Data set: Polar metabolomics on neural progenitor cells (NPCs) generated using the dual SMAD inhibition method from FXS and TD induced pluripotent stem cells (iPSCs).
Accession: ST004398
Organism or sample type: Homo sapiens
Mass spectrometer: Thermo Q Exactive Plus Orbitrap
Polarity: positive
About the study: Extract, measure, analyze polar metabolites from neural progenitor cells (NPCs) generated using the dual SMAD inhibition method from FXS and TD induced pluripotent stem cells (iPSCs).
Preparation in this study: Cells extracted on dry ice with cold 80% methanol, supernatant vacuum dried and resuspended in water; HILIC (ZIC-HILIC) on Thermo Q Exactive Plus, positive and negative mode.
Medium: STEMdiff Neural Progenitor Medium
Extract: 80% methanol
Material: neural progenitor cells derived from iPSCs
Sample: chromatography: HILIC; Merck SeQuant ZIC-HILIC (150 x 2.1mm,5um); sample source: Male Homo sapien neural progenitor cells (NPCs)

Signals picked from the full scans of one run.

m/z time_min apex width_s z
113.060 10.73 4.0e4 17 -
95.050 10.73 3.7e4 17 -
277.103 10.75 4.8e5 11 -
651.114 10.75 2.3e5 11 1
259.092 10.75 1.5e5 10 -
293.134 10.75 7.2e4 11 -
308.082 10.78 2.0e5 10 2
153.288 10.78 7.2e4 9 -
179.048 10.78 6.5e4 14 -
749.081 10.78 5.7e4 11 -
250.051 10.78 4.8e4 19 -
175.119 10.78 4.2e4 6 -
188.176 10.80 5.7e5 60 1
262.050 10.80 3.1e5 19 -
484.116 10.80 2.0e5 11 -
309.165 10.80 1.8e5 13 -
733.105 10.80 1.7e5 14 1
657.149 10.80 1.4e5 11 -
89.108 10.80 1.3e5 14 -
691.061 10.80 7.7e4 11 -
399.144 10.80 6.9e4 17 -
85.040 10.80 6.3e4 56 -
96.056 10.80 6.1e4 129 -
306.075 10.80 5.5e4 19 -
436.342 10.80 5.5e4 115 -
223.173 10.80 5.3e4 43 -
658.124 10.80 5.2e4 11 -
190.126 10.80 4.8e4 11 -
122.060 10.80 4.1e4 20 -
150.103 10.82 6.2e4 159 -
214.253 10.82 5.5e4 56 -
108.081 10.82 4.4e4 20 -
107.086 10.82 4.2e4 72 -
324.086 10.82 3.6e4 7 -
213.123 10.82 3.4e4 16 -
271.053 10.87 3.4e5 10 -
245.077 10.87 2.9e5 11 -
711.125 10.87 1.2e5 11 -
285.069 10.87 7.7e4 13 -
755.088 10.87 6.8e4 13 -
259.021 10.87 6.3e4 7 -
287.027 10.87 5.5e4 6 -
169.122 10.87 4.1e4 16 -
388.181 10.90 8.4e4 52 -
164.128 10.90 8.3e4 23 -
448.290 10.90 7.2e4 114 -
210.149 10.90 5.6e4 80 -
97.065 10.90 5.5e4 133 -
184.065 10.90 5.0e4 24 -
127.075 10.90 4.8e4 14 -
186.222 10.90 4.6e4 16 -
187.097 10.90 4.6e4 49 -
171.141 10.90 4.5e4 7 -
142.939 10.92 1.9e5 10 -
212.084 10.92 6.5e4 30 -
213.094 10.92 6.3e4 49 -
103.087 10.92 6.1e4 73 -
164.920 10.92 5.2e4 9 -
285.200 10.92 5.1e4 55 -
270.315 10.92 4.9e4 27 -
227.200 10.92 4.5e4 59 -
184.133 10.92 4.4e4 30 -
284.294 10.92 4.4e4 19 -
708.509 10.92 4.0e4 16 -
222.116 10.94 5.6e5 165 -
239.106 10.94 2.3e5 9 -
524.955 10.94 8.4e4 10 -
164.107 10.94 4.3e4 26 -
120.102 10.94 4.2e4 11 -
563.949 10.94 4.1e4 6 -
226.180 10.94 3.4e4 10 -
547.971 10.97 4.3e5 14 1
506.958 10.97 4.0e5 13 -
506.944 10.97 3.3e5 11 1
604.922 10.97 1.5e5 11 -
530.033 10.97 1.3e5 11 -
523.972 10.97 1.3e5 11 -
626.904 10.97 1.1e5 9 -
188.115 10.97 6.2e4 11 -
241.179 10.97 4.9e4 14 -
417.376 10.97 4.6e4 13 -
561.968 10.97 4.6e4 6 -
194.154 10.97 4.5e4 20 -
74.099 10.97 3.4e4 11 -
528.942 10.99 1.1e5 13 -
172.146 10.99 4.6e4 37 -
698.972 11.01 5.3e4 7 -
190.050 11.01 5.1e4 32 -
516.426 11.01 4.8e4 56 -
544.457 11.01 4.7e4 56 -
186.149 11.01 4.4e4 32 -
278.211 11.01 4.3e4 10 -
187.108 11.01 4.2e4 20 -
211.169 11.01 4.0e4 10 -
251.185 11.01 3.7e4 17 -
256.030 11.04 1.9e5 13 -
274.040 11.04 7.7e4 13 -
271.226 11.04 3.8e4 89 -
141.077 11.04 3.6e4 13 -
215.016 11.06 6.1e5 13 -
297.056 11.06 3.5e5 11 1
243.026 11.06 2.4e5 16 -
236.998 11.06 2.2e5 13 -
354.007 11.06 1.2e5 11 -
127.039 11.06 1.1e5 19 -
278.012 11.06 6.4e4 13 -
176.093 11.06 4.9e4 101 -
410.957 11.06 4.4e4 7 -
286.958 11.06 4.3e4 27 -
99.044 11.06 4.1e4 14 -
143.048 11.06 4.0e4 13 -
241.216 11.06 3.6e4 13 -
264.071 11.09 2.3e5 13 -
309.129 11.09 2.0e5 11 -
225.016 11.09 1.2e5 16 -
460.949 11.09 1.0e5 14 -
286.053 11.09 8.7e4 9 -
127.050 11.09 5.6e4 155 -
109.029 11.09 5.3e4 16 -
98.985 11.09 5.3e4 14 -
168.138 11.09 5.2e4 91 -
138.091 11.09 4.7e4 60 -
197.128 11.09 3.9e4 20 -
123.092 11.09 3.8e4 39 -
389.345 11.09 3.8e4 23 -
239.106 11.11 2.3e5 7 -
378.959 11.11 6.4e4 22 -
275.175 11.11 4.2e4 16 -
154.123 11.11 3.6e4 16 -
111.081 11.11 3.5e4 14 -
400.969 11.13 2.3e5 16 -
386.061 11.13 1.7e5 14 -
440.962 11.13 1.5e5 17 -
403.999 11.13 9.8e4 17 -
702.981 11.13 7.9e4 9 -
724.962 11.13 5.5e4 9 -
680.999 11.13 5.3e4 9 -
340.019 11.13 4.7e4 14 -
197.153 11.13 4.7e4 92 -
580.908 11.13 4.4e4 14 -
165.070 11.13 3.9e4 17 -
161.128 11.13 3.6e4 7 -
384.967 11.16 2.9e5 20 -
406.949 11.16 6.7e4 20 -
482.931 11.16 5.2e4 19 -
74.099 11.16 5.0e4 11 -
251.164 11.16 4.3e4 33 -
171.157 11.16 4.1e4 70 -
228.123 11.16 3.9e4 11 -
179.048 11.16 3.7e4 13 -
444.031 11.18 1.7e5 26 -
257.153 11.18 7.1e4 136 -
558.926 11.18 5.3e4 11 -
106.087 11.18 5.0e4 32 -
129.139 11.18 4.3e4 23 -
204.087 11.18 4.2e4 16 -
109.065 11.18 4.1e4 32 -
189.179 11.18 3.6e4 11 -
382.959 11.21 8.0e4 16 -
628.066 11.21 5.7e4 9 -
606.084 11.23 1.5e5 13 -
524.900 11.23 5.2e4 14 -
183.149 11.23 4.9e4 32 -
139.050 11.23 4.9e4 32 -
122.060 11.23 4.8e4 42 -
166.123 11.23 4.4e4 36 -
95.050 11.23 4.4e4 27 -
215.154 11.25 1.0e5 30 -
298.187 11.25 7.2e4 32 -
87.100 11.25 6.7e4 10 -
212.084 11.25 5.1e4 9 -
120.102 11.25 5.1e4 11 -
143.118 11.25 4.6e4 52 -
603.937 11.25 4.4e4 9 -
121.076 11.25 4.3e4 75 -
125.060 11.25 4.2e4 42 -
234.149 11.25 3.6e4 11 -
483.991 11.28 5.8e5 13 1
505.959 11.28 1.4e5 11 -
505.975 11.28 9.8e4 16 -
111.075 11.28 3.8e4 14 -
233.655 11.30 4.4e4 9 -
150.027 11.30 4.1e4 13 -
392.995 11.30 3.2e4 9 -
353.003 11.33 1.0e5 17 -
269.247 11.33 3.8e4 14 -
115.076 11.35 4.1e4 14 -
97.085 11.35 3.5e4 7 -
351.151 11.37 5.5e5 12 1
263.087 11.37 2.4e5 10 -
344.048 11.37 9.3e4 9 -
273.189 11.37 5.1e4 24 -
389.345 11.37 3.8e4 11 -
328.075 11.40 3.7e5 10 -
257.233 11.40 6.6e4 43 -
85.040 11.42 5.4e4 40 -
105.034 11.42 5.3e4 30 -
109.065 11.42 4.8e4 32 -
130.123 11.42 3.7e4 13 -
379.915 11.45 5.4e4 78 -
